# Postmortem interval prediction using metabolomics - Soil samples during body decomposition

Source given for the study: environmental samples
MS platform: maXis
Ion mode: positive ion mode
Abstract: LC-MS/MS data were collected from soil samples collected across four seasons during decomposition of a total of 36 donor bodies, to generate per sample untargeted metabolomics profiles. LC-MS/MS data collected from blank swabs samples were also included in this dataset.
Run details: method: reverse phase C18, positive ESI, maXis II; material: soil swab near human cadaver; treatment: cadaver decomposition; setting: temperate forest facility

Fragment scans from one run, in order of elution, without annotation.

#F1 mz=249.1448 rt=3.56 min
148.082 (27), 155.106 (114), 189.073 (105), 197.013 (63), 203.054 (111), 207.101 (139), 219.018 (124), 231.089 (80), 231.171 (175), 239.058 (69), 242.955 (90), 245.101 (95), 249.143 (999)

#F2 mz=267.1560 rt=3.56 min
111.117 (19), 115.073 (83), 124.081 (78), 142.968 (73), 151.071 (72), 173.094 (60), 181.043 (60), 188.023 (67), 209.030 (70), 209.095 (60), 211.156 (49), 221.156 (45), 241.032 (58), 249.183 (58), 250.188 (48), 251.170 (48), 255.075 (64), 261.106 (51), 267.155 (999)

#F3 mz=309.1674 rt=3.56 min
129.090 (747), 129.975 (430), 137.091 (374), 143.069 (402), 151.065 (523), 163.071 (448), 175.141 (458), 183.094 (551), 187.087 (513), 193.087 (579), 205.160 (448), 209.067 (710), 245.022 (560), 258.063 (420), 263.112 (579), 267.025 (486), 286.074 (570), 287.160 (458), 291.155 (579), 293.175 (430), 307.139 (999), 307.174 (374)

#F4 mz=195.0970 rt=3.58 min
161.099 (604), 167.062 (302), 170.934 (465), 176.121 (511), 177.121 (999), 178.115 (546)

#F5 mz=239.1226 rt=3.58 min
95.088 (347), 105.030 (576), 106.040 (185), 109.102 (171), 111.083 (234), 117.090 (194), 123.044 (274), 131.084 (171), 137.093 (239), 139.025 (274), 149.030 (211), 162.061 (301), 163.016 (252), 163.071 (999), 164.078 (180), 175.101 (162), 178.999 (112), 203.108 (185), 221.118 (230), 221.188 (153), 233.057 (207), 239.124 (752)

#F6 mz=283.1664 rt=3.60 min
97.064 (166), 107.025 (162), 107.048 (999), 108.053 (215), 143.105 (142), 147.075 (115), 160.998 (140), 163.104 (162), 181.164 (149), 185.155 (164), 189.100 (262), 189.124 (708), 208.019 (125), 209.193 (169), 213.196 (127), 243.000 (154), 243.245 (120), 247.240 (255), 248.251 (132), 253.160 (174), 265.247 (196), 283.163 (911)

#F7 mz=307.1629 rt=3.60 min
131.049 (402), 132.044 (478), 133.055 (316), 150.055 (546), 153.105 (461), 171.073 (564), 173.099 (999), 187.107 (555), 189.128 (342), 199.101 (333), 237.083 (752), 242.856 (453), 263.125 (359), 273.108 (666), 273.184 (418), 289.162 (546), 291.196 (333), 302.060 (487), 305.054 (427), 305.084 (436), 305.141 (734), 305.250 (376)

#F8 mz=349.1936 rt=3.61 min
95.048 (53), 120.086 (58), 149.066 (96), 171.063 (76), 179.109 (55), 185.077 (90), 191.005 (53), 205.982 (62), 225.161 (61), 247.071 (85), 249.157 (61), 253.094 (110), 277.209 (59), 283.198 (54), 302.134 (77), 313.161 (66), 315.180 (67), 333.190 (62), 347.143 (86), 347.173 (102), 347.259 (91), 349.192 (999)

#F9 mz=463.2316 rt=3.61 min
125.044 (256), 143.090 (248), 163.064 (264), 173.061 (315), 184.117 (248), 187.117 (302), 188.120 (315), 189.134 (302), 197.061 (449), 273.078 (285), 280.099 (302), 281.150 (336), 283.142 (453), 283.168 (886), 307.129 (432), 307.168 (999), 316.104 (248), 349.179 (764), 350.183 (235), 373.180 (348), 392.192 (243), 463.230 (336)

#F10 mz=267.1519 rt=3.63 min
105.032 (945), 119.089 (712), 121.103 (753), 133.099 (876), 151.090 (835), 153.027 (547), 161.084 (739), 168.088 (493), 189.124 (958), 191.070 (999), 197.007 (479), 198.036 (575), 204.146 (643), 207.035 (534), 213.043 (643), 215.010 (493), 231.092 (561), 233.160 (534), 249.028 (657), 249.289 (561), 250.126 (698), 263.113 (671)

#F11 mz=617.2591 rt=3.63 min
79.057 (217), 83.050 (297), 91.058 (269), 95.070 (238), 95.081 (224), 119.086 (265), 154.076 (210), 235.137 (290), 255.051 (206), 303.096 (286), 312.198 (220), 325.117 (259), 335.162 (234), 337.100 (440), 365.142 (314), 373.140 (220), 395.158 (230), 415.202 (213), 457.090 (339), 615.116 (259), 615.219 (290), 617.258 (999)

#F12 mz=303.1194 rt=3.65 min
115.037 (218), 145.074 (161), 153.092 (231), 195.138 (244), 205.032 (214), 207.132 (214), 212.973 (161), 237.088 (266), 241.077 (170), 267.117 (279), 269.191 (61), 273.078 (270), 281.022 (174), 285.211 (284), 295.330 (131), 301.030 (70), 301.131 (131), 301.191 (148), 303.123 (999)

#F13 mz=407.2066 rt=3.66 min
129.089 (95), 161.056 (100), 164.084 (93), 167.102 (111), 199.123 (100), 233.037 (91), 233.077 (138), 237.154 (104), 246.154 (97), 249.102 (97), 251.104 (102), 251.131 (113), 285.136 (102), 287.055 (100), 293.127 (127), 321.220 (127), 357.228 (122), 391.227 (84), 405.090 (91), 405.195 (152), 405.243 (84), 407.208 (999)

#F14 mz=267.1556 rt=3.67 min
93.067 (749), 109.100 (690), 165.136 (583), 166.071 (392), 167.043 (381), 174.099 (749), 192.112 (321), 193.128 (606), 205.201 (155), 215.019 (868), 228.088 (666), 238.156 (999), 265.122 (571), 265.236 (416)

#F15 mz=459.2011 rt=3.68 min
79.058 (214), 97.065 (169), 123.044 (182), 160.987 (166), 180.139 (136), 193.163 (172), 195.060 (129), 207.071 (139), 215.137 (129), 225.048 (131), 233.070 (747), 234.086 (394), 247.095 (242), 249.110 (999), 250.118 (202), 252.118 (151), 300.166 (197), 303.066 (141), 307.109 (146), 443.199 (172), 456.197 (134), 457.199 (136)

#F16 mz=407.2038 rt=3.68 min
149.060 (134), 165.095 (166), 215.030 (166), 215.120 (125), 227.132 (155), 233.054 (114), 233.118 (173), 234.025 (141), 234.069 (121), 235.106 (125), 250.093 (123), 251.127 (339), 283.171 (137), 292.166 (123), 293.197 (118), 337.213 (121), 349.161 (123), 363.173 (123), 365.147 (114), 389.191 (121), 405.157 (134), 407.202 (999)

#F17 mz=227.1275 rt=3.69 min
81.066 (177), 95.090 (112), 105.034 (93), 107.082 (88), 121.030 (77), 125.097 (116), 126.082 (99), 127.070 (174), 135.080 (103), 149.061 (192), 163.112 (166), 166.096 (101), 171.115 (90), 173.121 (65), 179.005 (116), 181.075 (116), 209.048 (105), 209.117 (125), 209.149 (205), 211.092 (131), 212.983 (86), 227.131 (999)

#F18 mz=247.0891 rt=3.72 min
129.049 (999), 135.095 (477), 172.092 (596), 191.101 (865), 205.133 (746), 209.075 (626), 221.094 (835), 228.133 (626), 229.139 (791), 232.027 (239)

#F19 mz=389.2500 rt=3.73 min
99.044 (119), 155.104 (157), 161.043 (120), 165.001 (94), 191.072 (143), 207.071 (138), 209.086 (92), 217.080 (231), 219.089 (114), 251.169 (109), 264.070 (86), 270.053 (152), 308.125 (108), 333.115 (89), 337.111 (86), 342.101 (94), 369.119 (90), 369.144 (111), 370.120 (113), 387.150 (122), 387.232 (114), 389.248 (999)

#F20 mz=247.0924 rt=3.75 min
93.065 (101), 105.031 (225), 139.041 (163), 145.080 (121), 155.074 (108), 159.122 (145), 163.148 (103), 168.146 (175), 202.126 (119), 205.128 (80), 207.104 (95), 227.131 (124), 235.010 (57), 247.089 (999)

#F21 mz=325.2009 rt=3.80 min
127.116 (124), 161.101 (121), 163.076 (214), 169.191 (157), 171.133 (181), 193.131 (127), 197.009 (151), 227.160 (100), 231.053 (118), 233.186 (91), 256.256 (106), 265.250 (160), 269.119 (145), 289.172 (97), 291.190 (145), 302.988 (81), 307.221 (175), 313.099 (109), 323.108 (133), 323.132 (121), 323.185 (145), 325.198 (999)

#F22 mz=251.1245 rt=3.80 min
191.128 (98), 197.100 (54), 234.088 (96), 245.079 (89), 247.080 (49), 251.126 (999)

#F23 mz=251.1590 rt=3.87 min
97.099 (902), 111.036 (999), 127.112 (806), 129.069 (532), 137.098 (789), 149.131 (741), 157.085 (757), 165.097 (773), 176.142 (580), 177.168 (693), 182.088 (838), 193.090 (660), 197.063 (371), 207.135 (789)

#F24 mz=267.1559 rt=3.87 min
95.081 (148), 150.055 (113), 179.144 (116), 181.124 (89), 203.140 (140), 249.172 (108), 251.181 (172), 263.075 (108), 267.153 (999)

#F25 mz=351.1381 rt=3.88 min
135.081 (111), 189.119 (97), 199.019 (146), 220.081 (142), 230.119 (106), 251.125 (177), 252.164 (120), 257.002 (128), 263.114 (104), 291.079 (100), 291.124 (102), 316.156 (113), 331.177 (113), 332.193 (117), 333.160 (120), 333.280 (128), 333.360 (142), 341.165 (173), 349.095 (104), 349.198 (434), 349.232 (111), 351.137 (999)

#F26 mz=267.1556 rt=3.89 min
94.967 (178), 97.056 (108), 120.965 (92), 137.058 (25), 159.115 (115), 169.192 (108), 177.129 (79), 195.116 (99), 197.012 (92), 208.064 (144), 213.112 (117), 225.086 (99), 231.136 (133), 243.032 (83), 265.130 (79), 265.223 (151), 267.155 (999)

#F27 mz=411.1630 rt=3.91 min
121.059 (104), 121.104 (80), 149.092 (128), 171.032 (91), 195.097 (68), 198.141 (75), 199.099 (64), 221.097 (64), 239.109 (81), 251.093 (107), 291.122 (398), 293.147 (95), 327.088 (64), 351.136 (354), 356.034 (80), 357.129 (77), 377.204 (98), 391.219 (77), 393.258 (163), 396.188 (97), 409.215 (126), 411.165 (999)

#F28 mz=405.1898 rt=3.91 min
123.042 (166), 135.057 (179), 143.076 (197), 149.098 (329), 163.080 (172), 177.056 (348), 189.121 (247), 203.106 (163), 211.089 (191), 217.145 (316), 227.130 (310), 233.073 (188), 249.056 (179), 269.137 (439), 275.205 (160), 281.065 (191), 323.056 (191), 337.072 (160), 385.215 (382), 387.192 (244), 403.209 (254), 405.192 (999)

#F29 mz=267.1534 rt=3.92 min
99.028 (238), 123.118 (170), 137.023 (280), 143.089 (231), 163.107 (114), 164.027 (208), 165.073 (212), 177.096 (238), 177.127 (216), 209.098 (170), 248.125 (174), 249.098 (49), 249.159 (307), 262.057 (212), 265.121 (204), 265.150 (95), 267.154 (999)

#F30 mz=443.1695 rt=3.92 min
175.069 (148), 179.070 (83), 181.094 (107), 193.124 (94), 231.022 (94), 233.073 (999), 234.085 (382), 238.107 (87), 261.066 (124), 261.103 (257), 262.122 (157), 263.115 (96), 265.112 (124), 265.143 (102), 267.150 (137), 271.062 (87), 274.182 (142), 276.136 (105), 289.109 (85), 399.199 (90), 423.275 (124), 441.184 (96)

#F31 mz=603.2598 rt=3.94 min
261.109 (291), 262.112 (31), 365.017 (31), 365.133 (999), 365.190 (42), 366.137 (195), 367.141 (61), 367.184 (33)

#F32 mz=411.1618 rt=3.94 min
103.043 (727), 105.074 (765), 125.046 (779), 126.102 (973), 153.062 (649), 175.098 (649), 179.108 (753), 187.137 (597), 223.148 (597), 226.146 (882), 231.097 (597), 281.033 (882), 282.148 (597), 305.198 (649), 315.188 (882), 340.244 (739), 341.200 (753), 373.213 (791), 374.204 (999), 391.123 (688), 393.280 (739), 395.991 (636)

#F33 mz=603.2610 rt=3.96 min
127.064 (32), 233.067 (31), 261.110 (213), 363.178 (33), 365.133 (999), 366.107 (83), 366.141 (308), 367.137 (32), 367.181 (42), 367.204 (39)

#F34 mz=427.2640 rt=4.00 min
113.063 (85), 117.068 (97), 166.088 (159), 178.078 (97), 195.126 (91), 210.082 (107), 241.097 (83), 253.095 (107), 253.159 (105), 261.110 (141), 262.221 (111), 269.087 (93), 295.089 (111), 330.246 (101), 389.231 (164), 389.698 (113), 409.250 (83), 425.095 (89), 425.207 (228), 425.253 (145), 425.351 (87), 427.270 (999)

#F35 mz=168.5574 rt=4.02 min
99.037 (129), 104.996 (146), 105.033 (999), 106.042 (173), 112.993 (245), 131.987 (190), 141.056 (88), 151.028 (173), 155.966 (99)

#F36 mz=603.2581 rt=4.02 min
261.104 (230), 262.115 (50), 365.135 (999), 366.137 (266), 367.137 (40)

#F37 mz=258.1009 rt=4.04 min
105.015 (210), 105.037 (899), 106.038 (255), 108.055 (153), 160.973 (283), 163.001 (119), 163.027 (162), 163.077 (999), 164.069 (182), 164.080 (185), 165.084 (344), 178.959 (132), 179.002 (208), 191.060 (203), 197.010 (360), 198.015 (267), 215.020 (851), 239.115 (208), 240.135 (306), 241.105 (137), 256.217 (139), 258.103 (456)

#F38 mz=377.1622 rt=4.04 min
105.035 (385), 113.914 (105), 119.087 (147), 149.060 (284), 160.990 (284), 179.004 (168), 181.000 (116), 189.040 (122), 197.048 (116), 210.146 (118), 217.148 (137), 256.062 (126), 257.025 (156), 258.099 (999), 260.100 (172), 262.117 (107), 267.093 (124), 295.089 (423), 313.092 (398), 315.239 (135), 357.159 (116), 359.263 (120)

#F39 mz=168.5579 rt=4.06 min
81.078 (143), 93.071 (146), 105.014 (185), 105.033 (999), 106.017 (44), 109.074 (106), 133.017 (113), 148.983 (118), 166.083 (116)

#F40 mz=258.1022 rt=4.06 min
105.032 (231), 106.040 (166), 155.135 (131), 160.959 (135), 163.022 (138), 163.075 (352), 164.078 (514), 167.110 (126), 179.001 (168), 184.006 (110), 191.060 (103), 197.012 (437), 207.032 (161), 209.067 (243), 209.994 (105), 215.024 (999), 216.017 (138), 219.037 (117), 223.172 (196), 240.155 (103), 249.109 (175), 256.256 (189)

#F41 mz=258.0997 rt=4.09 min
105.029 (156), 117.039 (85), 117.095 (178), 160.989 (197), 163.059 (108), 163.077 (141), 164.079 (436), 173.047 (88), 179.002 (137), 191.055 (177), 197.012 (295), 197.078 (100), 198.017 (113), 209.047 (87), 209.065 (118), 214.976 (108), 215.025 (999), 216.012 (130), 223.142 (86), 240.131 (298), 255.074 (83), 258.098 (495)

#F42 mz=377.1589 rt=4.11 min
105.035 (106), 160.988 (90), 171.032 (66), 173.049 (56), 177.064 (31), 178.999 (93), 191.061 (111), 197.010 (201), 197.077 (76), 209.070 (46), 215.022 (238), 216.024 (36), 258.046 (53), 258.098 (999), 259.098 (46), 277.072 (77), 278.075 (35), 295.083 (279), 296.091 (72), 313.056 (33), 313.094 (154), 314.111 (61)

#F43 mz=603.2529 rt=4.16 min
177.135 (42), 249.116 (31), 259.091 (65), 261.073 (33), 261.109 (259), 262.107 (45), 365.132 (999), 366.139 (404), 367.132 (52)

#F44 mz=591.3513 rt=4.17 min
123.083 (40), 138.903 (43), 149.053 (46), 164.087 (53), 215.085 (49), 232.100 (40), 259.059 (91), 259.096 (171), 261.058 (130), 261.108 (977), 262.105 (208), 278.211 (60), 337.089 (73), 337.112 (47), 351.178 (60), 351.216 (82), 352.211 (46), 353.160 (42), 353.226 (999), 354.234 (113), 365.135 (65), 473.225 (62)

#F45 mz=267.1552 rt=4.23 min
125.090 (92), 147.116 (83), 163.061 (85), 197.044 (83), 197.234 (67), 203.062 (83), 209.083 (85), 215.057 (112), 221.160 (118), 251.161 (140), 267.154 (999)

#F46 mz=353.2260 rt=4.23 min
129.065 (125), 147.077 (114), 151.109 (114), 175.104 (130), 179.136 (94), 181.055 (159), 188.114 (107), 197.044 (152), 205.093 (168), 221.053 (96), 235.128 (436), 253.111 (114), 257.075 (127), 261.086 (92), 261.186 (177), 279.181 (188), 289.184 (96), 298.016 (125), 310.155 (114), 323.135 (134), 351.216 (999), 353.229 (756)

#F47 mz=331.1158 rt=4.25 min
95.084 (22), 105.033 (26), 149.058 (129), 150.063 (26), 157.086 (20), 165.055 (24), 177.129 (18), 179.114 (24), 185.080 (17), 187.092 (21), 202.122 (22), 229.193 (23), 261.164 (22), 266.199 (21), 275.205 (33), 278.224 (18), 279.240 (21), 297.215 (22), 313.203 (23), 316.116 (21), 329.191 (27), 331.117 (999)

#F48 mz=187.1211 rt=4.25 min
91.053 (164), 105.032 (294), 133.104 (191), 150.105 (160), 163.128 (45), 163.968 (76), 169.128 (630), 170.131 (188), 187.118 (999)

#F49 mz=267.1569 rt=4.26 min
95.090 (733), 167.108 (348), 183.067 (513), 191.116 (357), 197.120 (321), 204.117 (330), 231.116 (504), 234.063 (449), 248.129 (477), 249.152 (495), 251.189 (999)

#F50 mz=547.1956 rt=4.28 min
127.080 (45), 147.006 (46), 149.053 (67), 233.073 (145), 234.067 (37), 251.121 (32), 259.090 (35), 261.103 (58), 307.030 (42), 307.138 (52), 337.102 (999), 338.055 (47), 338.106 (169), 339.103 (44), 352.026 (33)

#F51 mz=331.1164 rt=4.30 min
107.081 (68), 149.008 (56), 149.061 (999), 170.193 (98), 177.030 (77), 193.084 (59), 203.123 (57), 207.137 (60), 209.056 (57), 215.053 (57), 222.154 (56), 222.199 (83), 267.205 (137), 277.216 (143), 279.236 (82), 280.786 (60), 285.079 (66), 295.199 (79), 311.152 (80), 313.236 (56), 314.267 (75), 314.294 (65)

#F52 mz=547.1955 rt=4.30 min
223.093 (31), 233.073 (110), 302.214 (33), 335.140 (43), 337.021 (70), 337.102 (999), 338.074 (67), 338.108 (191), 339.125 (50), 389.194 (35)

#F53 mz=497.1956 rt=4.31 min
107.055 (63), 175.111 (97), 189.091 (50), 209.122 (48), 221.163 (64), 233.084 (146), 235.137 (70), 259.089 (130), 261.055 (74), 261.110 (999), 262.113 (115), 337.073 (50), 347.191 (55), 377.157 (189), 437.140 (67), 438.178 (57), 457.108 (51), 477.289 (61), 494.248 (70), 495.131 (78), 495.181 (116), 497.195 (566)

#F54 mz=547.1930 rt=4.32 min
121.064 (33), 233.076 (109), 337.026 (40), 337.103 (999), 338.038 (45), 338.107 (223), 545.268 (31)

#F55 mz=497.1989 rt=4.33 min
227.117 (48), 233.073 (62), 235.097 (76), 235.129 (131), 236.143 (46), 245.139 (47), 246.147 (53), 253.128 (55), 259.040 (83), 259.084 (69), 261.067 (145), 261.107 (999), 317.131 (78), 337.102 (102), 377.125 (66), 377.160 (103), 378.156 (88), 396.325 (45), 437.179 (91), 495.212 (70), 495.246 (108), 497.203 (942)

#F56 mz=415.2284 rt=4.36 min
97.105 (320), 100.076 (166), 121.094 (185), 125.097 (298), 130.077 (197), 167.103 (269), 171.101 (172), 172.110 (210), 175.110 (310), 201.109 (166), 230.993 (200), 233.086 (269), 235.128 (288), 239.147 (175), 292.167 (169), 295.172 (288), 354.080 (222), 355.070 (188), 355.157 (172), 413.116 (207), 413.225 (326), 415.232 (999)

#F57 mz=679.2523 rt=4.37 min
337.101 (435), 338.105 (100), 365.134 (999), 366.139 (218), 367.139 (51)

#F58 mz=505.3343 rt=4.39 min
153.087 (52), 161.098 (38), 183.115 (37), 201.123 (50), 203.112 (49), 233.079 (42), 237.108 (52), 249.133 (37), 261.108 (37), 262.118 (83), 267.110 (48), 286.171 (45), 296.151 (56), 305.161 (41), 314.235 (40), 320.151 (40), 357.155 (38), 369.172 (42), 385.154 (45), 486.262 (46), 503.270 (134), 505.327 (999)

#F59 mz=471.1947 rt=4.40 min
153.088 (114), 179.103 (72), 191.070 (58), 210.147 (44), 220.022 (58), 233.073 (286), 245.062 (82), 259.100 (112), 261.075 (200), 261.110 (999), 261.744 (44), 262.123 (123), 271.074 (64), 275.191 (59), 280.174 (53), 319.132 (55), 373.194 (44), 402.195 (70), 444.109 (46), 469.152 (45), 469.215 (57), 469.265 (109)

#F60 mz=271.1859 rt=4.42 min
97.095 (86), 105.027 (95), 155.095 (108), 179.087 (44), 203.051 (81), 211.000 (91), 217.180 (97), 225.072 (71), 238.183 (75), 242.010 (52), 249.079 (56), 253.119 (63), 269.200 (51), 271.185 (999)

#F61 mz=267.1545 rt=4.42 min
99.069 (79), 111.125 (94), 151.050 (102), 167.111 (129), 181.117 (90), 189.124 (106), 205.201 (110), 213.785 (83), 225.134 (131), 231.000 (129), 233.099 (94), 238.043 (75), 249.142 (71), 249.194 (104), 249.253 (114), 265.252 (73), 267.156 (999)

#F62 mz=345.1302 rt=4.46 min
95.086 (46), 105.032 (112), 125.065 (52), 149.059 (185), 163.074 (999), 164.039 (52), 164.078 (105), 165.070 (45), 175.108 (55), 179.065 (249), 180.027 (44), 181.073 (53), 185.124 (68), 230.108 (48), 263.174 (48), 294.235 (44), 307.226 (51), 309.206 (68), 327.203 (131), 329.132 (47), 343.147 (92), 345.126 (296)

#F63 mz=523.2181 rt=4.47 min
101.063 (45), 117.050 (39), 143.085 (47), 149.049 (48), 155.092 (43), 172.987 (49), 181.128 (45), 226.040 (41), 261.109 (47), 283.124 (73), 335.139 (54), 337.103 (76), 365.142 (61), 403.171 (87), 403.351 (42), 404.175 (41), 463.157 (74), 463.195 (361), 463.302 (51), 464.206 (55), 521.324 (52), 523.213 (999)
